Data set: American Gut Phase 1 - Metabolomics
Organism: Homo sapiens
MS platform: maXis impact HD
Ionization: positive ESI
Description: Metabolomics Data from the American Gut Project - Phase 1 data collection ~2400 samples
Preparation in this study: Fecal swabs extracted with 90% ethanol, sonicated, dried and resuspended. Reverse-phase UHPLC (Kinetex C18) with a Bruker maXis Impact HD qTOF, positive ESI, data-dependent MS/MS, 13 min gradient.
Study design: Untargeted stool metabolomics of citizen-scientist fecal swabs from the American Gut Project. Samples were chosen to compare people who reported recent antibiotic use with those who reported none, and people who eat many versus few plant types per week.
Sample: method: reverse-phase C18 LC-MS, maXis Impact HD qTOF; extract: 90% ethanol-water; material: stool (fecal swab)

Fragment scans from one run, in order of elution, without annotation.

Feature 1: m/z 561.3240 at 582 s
124.084 101
282.278 264
310.309 84
327.346 89
391.257 54
515.322 121
531.381 56
559.381 665
559.519 149
561.324 999

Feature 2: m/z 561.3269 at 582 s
124.085 240
263.209 56
281.287 66
282.273 103
310.307 149
515.320 102
559.312 104
559.376 999
559.514 271
561.326 918

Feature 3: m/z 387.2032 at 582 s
121.062 37
123.030 40
190.902 35
299.145 62
315.228 35
339.329 48
340.354 52
341.192 152
385.258 222
387.198 999

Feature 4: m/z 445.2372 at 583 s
338.180 49
341.192 77
351.380 43
353.229 49
366.326 65
399.228 137
424.454 53
443.138 51
443.332 304
445.240 999

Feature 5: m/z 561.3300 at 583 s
124.088 69
190.900 61
282.276 214
309.323 131
310.315 69
515.316 127
559.232 61
559.381 789
559.523 285
561.326 999

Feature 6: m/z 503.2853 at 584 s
111.123 54
171.013 48
299.044 46
328.087 51
353.237 62
357.246 40
373.338 55
501.306 51
501.343 40
503.283 999

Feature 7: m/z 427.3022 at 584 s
85.028 102
163.010 64
171.135 66
243.281 59
257.180 64
258.884 69
262.145 66
384.010 72
425.259 54
427.303 999

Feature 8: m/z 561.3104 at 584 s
124.085 88
208.152 86
282.278 96
309.331 73
310.311 131
515.331 86
516.325 88
559.299 95
559.379 999
559.512 76

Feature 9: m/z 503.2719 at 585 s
181.025 440
277.086 346
283.259 360
329.805 466
399.229 386
457.280 999
458.291 413
501.047 333
501.369 999
501.513 400

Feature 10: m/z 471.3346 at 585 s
164.148 999
171.010 937
349.203 625
406.974 750
438.377 781
451.375 687
469.170 750

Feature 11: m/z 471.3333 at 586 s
80.948 52
137.057 62
195.083 51
241.143 60
363.162 51
409.212 56
426.167 75
469.178 51
469.349 69
471.330 999

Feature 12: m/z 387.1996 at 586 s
83.086 58
198.086 44
205.119 53
254.297 51
296.012 53
296.335 45
341.197 82
385.268 172
385.311 107
387.201 999

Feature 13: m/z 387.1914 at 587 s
80.947 153
109.099 148
175.071 153
257.192 210
339.330 182
340.760 153
341.194 131
350.913 125
385.254 999
385.288 692

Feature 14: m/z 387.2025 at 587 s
140.068 38
185.152 43
191.129 47
243.992 51
282.052 38
341.164 117
369.202 68
385.257 100
385.290 107
387.199 999

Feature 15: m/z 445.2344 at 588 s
139.982 130
205.102 125
263.257 125
276.947 125
301.295 136
341.185 153
399.230 460
442.279 159
443.301 579
443.331 999

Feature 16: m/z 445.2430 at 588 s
90.973 64
129.021 57
132.147 81
301.146 59
399.240 278
400.233 69
405.450 109
429.451 69
443.324 282
445.242 999

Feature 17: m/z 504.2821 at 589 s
140.947 196
181.087 209
273.131 183
367.248 189
399.242 268
411.258 170
457.281 548
501.370 170
502.367 215
504.289 999

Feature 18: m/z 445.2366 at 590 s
150.043 96
242.961 55
341.201 112
351.221 55
391.201 55
399.224 144
400.235 188
443.296 220
443.334 222
445.240 999

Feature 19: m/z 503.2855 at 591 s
117.089 72
138.905 75
141.108 113
184.073 84
227.178 67
437.192 63
457.276 130
464.561 87
501.333 253
503.284 999

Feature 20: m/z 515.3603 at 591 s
87.045 61
98.981 48
102.056 38
133.099 59
176.969 74
229.237 57
256.265 63
512.419 43
513.343 93
515.357 999

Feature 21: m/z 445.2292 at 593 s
258.053 207
277.911 124
328.010 165
341.197 276
399.230 999
442.287 158
443.205 269
443.298 469
443.335 826
443.430 234

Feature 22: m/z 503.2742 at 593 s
207.132 237
299.165 288
332.985 196
457.261 422
459.293 237
464.968 216
500.342 237
500.603 216
501.345 999
501.478 278

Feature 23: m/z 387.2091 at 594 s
80.946 141
128.063 153
183.047 153
197.222 164
284.822 194
295.185 170
339.351 147
341.179 153
341.213 170
385.253 999

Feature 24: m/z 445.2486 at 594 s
89.058 60
132.129 72
287.112 51
341.198 72
344.400 76
345.711 45
399.234 181
405.980 47
443.332 345
445.243 999

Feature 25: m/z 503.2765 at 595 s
82.948 59
277.140 43
399.236 134
411.282 45
418.002 55
457.268 80
483.306 46
501.334 57
501.381 111
503.283 999

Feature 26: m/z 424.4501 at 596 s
178.118 73
200.205 79
206.836 76
327.361 88
344.062 99
363.178 73
384.219 85
422.383 73
422.940 82
424.454 999

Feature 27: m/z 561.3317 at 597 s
159.124 48
208.952 55
264.272 73
469.322 78
515.326 61
516.321 61
546.527 87
559.379 929
559.519 273
561.326 999

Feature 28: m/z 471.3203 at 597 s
185.183 692
227.237 820
427.325 999
429.260 871
468.267 512
469.145 589
469.174 563
469.225 922
469.303 948
469.477 538

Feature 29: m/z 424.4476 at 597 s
90.981 61
133.090 59
134.086 82
255.118 84
352.213 59
353.255 82
363.196 84
407.318 113
421.123 77
424.453 999

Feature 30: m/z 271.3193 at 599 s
85.102 304
133.076 282
136.006 272
163.145 217
201.083 250
201.127 206
252.198 228
271.317 999

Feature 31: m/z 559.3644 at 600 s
85.101 460
87.040 698
146.985 539
331.204 603
461.459 444
515.314 999
556.375 571
556.416 824
557.060 507
557.397 650

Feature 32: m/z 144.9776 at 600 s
101.937 38
121.964 999
123.962 27
131.960 183

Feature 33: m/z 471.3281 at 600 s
304.137 57
305.213 62
345.240 60
455.345 93
467.541 67
468.260 62
468.472 89
469.296 89
469.379 57
471.324 999

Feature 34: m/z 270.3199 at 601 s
85.100 999
113.093 571
161.067 357
190.973 535
226.257 446
250.972 375
253.730 500

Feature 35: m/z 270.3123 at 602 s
85.101 32
124.084 23
141.094 37
184.884 21
190.113 27
253.091 21
270.314 999

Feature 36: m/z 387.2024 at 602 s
150.124 41
218.997 39
330.056 52
341.196 165
362.763 126
371.228 55
384.139 43
385.256 242
385.309 122
387.197 999

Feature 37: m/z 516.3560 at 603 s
84.043 366
190.968 175
219.205 202
315.126 153
479.310 256
513.246 147
513.300 164
513.341 136
513.508 180
516.359 999

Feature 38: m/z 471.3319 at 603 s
83.085 44
203.125 52
311.175 51
427.254 51
468.262 77
468.350 61
468.992 56
469.361 87
469.423 56
471.332 999

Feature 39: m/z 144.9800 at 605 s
121.965 999
131.959 104
144.982 368

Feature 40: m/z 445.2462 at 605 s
140.044 77
150.022 59
175.136 74
263.952 83
399.228 237
400.241 99
405.065 54
443.293 110
443.331 295
445.241 999

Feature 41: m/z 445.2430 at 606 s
102.907 45
182.083 56
311.289 44
335.125 56
342.189 42
364.992 52
399.236 125
443.299 186
443.334 155
445.242 999

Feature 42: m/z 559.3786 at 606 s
89.059 68
232.100 70
456.418 77
515.322 133
556.380 98
556.527 70
557.372 98
557.409 107
557.517 130
559.381 999

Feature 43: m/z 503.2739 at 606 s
166.046 53
175.131 49
241.090 58
305.261 51
411.269 42
437.197 58
457.283 129
500.357 44
501.334 129
503.279 999

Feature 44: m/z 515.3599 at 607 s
84.043 555
96.920 916
127.075 777
267.176 555
283.259 555
469.323 972
495.380 638
512.509 999
513.346 610
513.422 638

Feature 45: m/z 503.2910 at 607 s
121.085 356
138.981 342
341.184 342
409.152 328
437.193 356
457.276 999
458.279 629
501.269 342
501.341 848
501.381 766

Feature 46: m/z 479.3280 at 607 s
87.042 104
98.982 252
99.114 64
124.936 86
149.129 54
160.135 66
311.132 124
332.345 46
334.965 38
479.321 999

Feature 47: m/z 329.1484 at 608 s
165.117 999
327.179 952
327.211 904

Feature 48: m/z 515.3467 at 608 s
121.103 56
131.010 69
175.099 62
177.089 58
279.188 67
280.189 71
345.147 54
435.385 67
513.376 73
515.354 999

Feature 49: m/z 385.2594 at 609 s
111.117 114
127.024 94
216.927 99
283.152 119
303.289 149
338.341 204
341.190 164
383.277 999
383.451 149
385.254 412

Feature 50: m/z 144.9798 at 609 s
121.964 999
122.968 43
123.962 48
131.961 172
144.984 219

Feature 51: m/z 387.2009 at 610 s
122.066 44
124.121 44
125.020 59
181.114 34
212.112 38
341.197 72
385.252 305
385.290 148
387.199 999

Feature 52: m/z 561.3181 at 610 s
90.976 75
309.323 42
310.307 48
331.093 45
371.090 69
515.314 77
558.358 45
559.381 537
559.526 196
561.325 999

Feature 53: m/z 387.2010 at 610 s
87.044 64
160.996 45
184.883 40
205.184 40
216.926 102
319.006 42
341.199 119
371.218 40
385.250 396
387.198 999

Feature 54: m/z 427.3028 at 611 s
118.069 42
131.055 79
168.177 37
201.115 37
244.120 44
273.145 73
292.325 146
353.193 40
425.285 66
427.303 999

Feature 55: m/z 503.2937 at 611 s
88.048 351
133.091 554
209.117 419
219.190 364
233.140 324
353.218 311
449.216 513
457.274 999
499.343 338
501.346 513

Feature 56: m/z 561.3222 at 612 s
222.154 51
282.279 116
310.314 92
331.187 42
515.334 139
558.304 42
558.503 40
559.378 896
559.516 288
561.326 999

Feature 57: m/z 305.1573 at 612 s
80.946 59
132.985 74
303.143 150
303.312 53
305.155 999

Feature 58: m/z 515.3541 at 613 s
84.080 58
227.102 54
367.184 58
369.236 56
380.995 73
457.343 52
473.077 67
513.335 58
513.392 62
515.355 999

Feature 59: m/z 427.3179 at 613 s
80.945 436
90.975 999
91.978 418
122.935 599
226.948 309
291.082 309
342.021 381
380.296 363
425.220 890
425.262 309

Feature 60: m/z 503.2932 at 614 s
338.037 144
366.969 151
400.243 446
411.293 204
457.276 333
458.279 227
500.467 174
501.197 204
501.292 325
501.383 999

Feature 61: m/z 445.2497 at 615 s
133.088 235
142.073 168
169.043 174
207.023 188
341.196 154
376.163 194
399.235 489
411.156 174
443.297 892
443.334 999

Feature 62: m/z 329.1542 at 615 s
90.972 96
99.080 59
158.964 56
207.123 87
242.990 73
263.887 68
327.204 65
327.378 48
329.155 999

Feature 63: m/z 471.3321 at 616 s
221.792 35
304.979 41
337.234 51
373.212 47
401.011 75
421.201 43
468.541 32
469.206 87
469.349 65
471.331 999

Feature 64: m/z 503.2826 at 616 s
242.122 46
297.816 46
317.097 55
322.973 69
332.975 49
337.231 46
458.282 86
501.332 169
501.528 53
503.282 999

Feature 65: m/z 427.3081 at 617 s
90.974 42
165.090 36
290.968 34
311.298 88
341.242 30
363.212 42
365.136 36
386.987 36
425.179 31
427.303 999

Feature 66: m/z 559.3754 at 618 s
124.084 111
311.290 108
369.170 101
378.095 86
457.277 108
459.291 98
556.546 111
557.373 138
557.411 108
559.381 999

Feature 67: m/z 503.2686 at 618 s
212.151 316
255.234 350
262.248 500
350.126 350
437.194 699
438.210 316
457.278 999
498.384 483
499.001 333
501.370 633

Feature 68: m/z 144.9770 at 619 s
103.952 23
121.965 999
123.963 72
131.959 197
144.980 358

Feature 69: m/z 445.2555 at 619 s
277.275 125
341.183 188
344.388 121
367.281 134
381.200 112
390.702 121
399.226 211
442.001 112
443.274 220
443.335 999

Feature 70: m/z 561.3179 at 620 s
95.085 66
282.277 66
515.317 71
516.323 64
541.395 67
558.864 58
559.254 77
559.382 961
559.521 449
561.326 999

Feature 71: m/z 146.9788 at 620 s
119.974 78
123.962 999
124.966 52
131.958 64
133.960 177
146.978 608

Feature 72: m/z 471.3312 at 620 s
138.981 69
175.039 62
210.219 71
211.160 54
266.974 76
401.005 91
430.982 44
441.255 74
468.198 44
471.328 999

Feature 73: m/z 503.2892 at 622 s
99.117 147
133.085 186
175.035 147
216.129 147
337.246 167
364.956 147
427.290 167
457.271 999
501.013 160
501.354 538

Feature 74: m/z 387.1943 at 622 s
87.042 48
227.126 46
246.011 39
338.376 71
341.188 114
383.153 61
385.258 119
385.281 141
385.343 46
387.198 999

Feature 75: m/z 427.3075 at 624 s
90.977 999
107.080 999
138.056 785
169.038 856
178.904 713
191.115 713
343.228 963
361.184 928
403.965 963
425.452 856

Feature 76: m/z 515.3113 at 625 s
162.996 179
251.816 186
275.108 186
278.993 209
312.305 224
362.831 186
431.233 239
477.822 179
513.356 186
515.317 999

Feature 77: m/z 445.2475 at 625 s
80.941 30
117.087 36
309.134 27
341.190 25
399.240 79
400.241 28
401.232 31
429.307 26
443.326 75
445.241 999

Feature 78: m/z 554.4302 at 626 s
87.043 258
197.230 218
229.077 210
256.263 210
283.257 282
319.136 201
468.984 226
511.005 226
551.319 266
554.425 999

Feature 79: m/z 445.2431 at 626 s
81.067 55
90.976 71
208.990 50
228.774 69
284.215 62
341.202 80
399.236 293
443.289 179
443.334 344
445.246 999

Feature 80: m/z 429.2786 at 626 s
142.976 74
226.145 57
226.946 77
259.040 106
311.280 66
319.297 63
426.992 80
427.093 66
427.300 868
429.281 999

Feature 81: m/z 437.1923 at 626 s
98.982 999
99.114 36
99.987 41
140.115 36
203.179 38
226.100 56
265.800 48
266.851 53
378.152 38
435.202 48

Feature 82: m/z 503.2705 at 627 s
165.122 270
227.271 270
321.091 333
371.040 315
400.239 513
414.812 252
415.233 279
436.980 252
501.329 999
501.400 261

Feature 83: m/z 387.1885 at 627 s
191.030 139
191.128 100
218.051 96
283.156 139
283.186 187
341.193 156
344.197 139
371.236 235
384.704 148
385.258 999

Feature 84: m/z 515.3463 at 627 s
139.145 576
244.938 711
255.083 500
283.239 500
283.268 672
352.191 922
446.229 519
512.383 999
512.435 557
513.381 769

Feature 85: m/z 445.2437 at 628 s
153.039 44
175.031 46
293.018 61
310.286 50
369.228 50
399.233 131
400.236 74
443.182 44
443.305 125
445.239 999

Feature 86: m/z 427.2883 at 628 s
90.976 689
147.000 571
176.083 666
285.298 619
343.128 809
359.027 761
367.346 832
372.951 595
393.190 999
424.499 619

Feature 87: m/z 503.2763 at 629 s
162.998 321
268.946 449
285.000 202
441.392 238
457.282 999
483.309 211
501.157 358
501.205 321
501.324 467
501.382 358

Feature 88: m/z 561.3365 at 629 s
559.382 173
559.519 999

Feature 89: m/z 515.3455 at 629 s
149.106 863
159.965 726
287.816 704
293.153 931
387.069 840
399.228 658
469.342 976
513.339 908
513.447 704
513.501 999

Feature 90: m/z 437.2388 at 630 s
85.098 65
98.982 999
116.993 142
177.162 71
184.873 61
270.306 71
319.186 67
331.167 65
368.991 118
437.234 244

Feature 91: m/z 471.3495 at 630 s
237.002 999
286.213 702
316.968 432
384.317 756
468.405 540
469.177 837
469.315 513
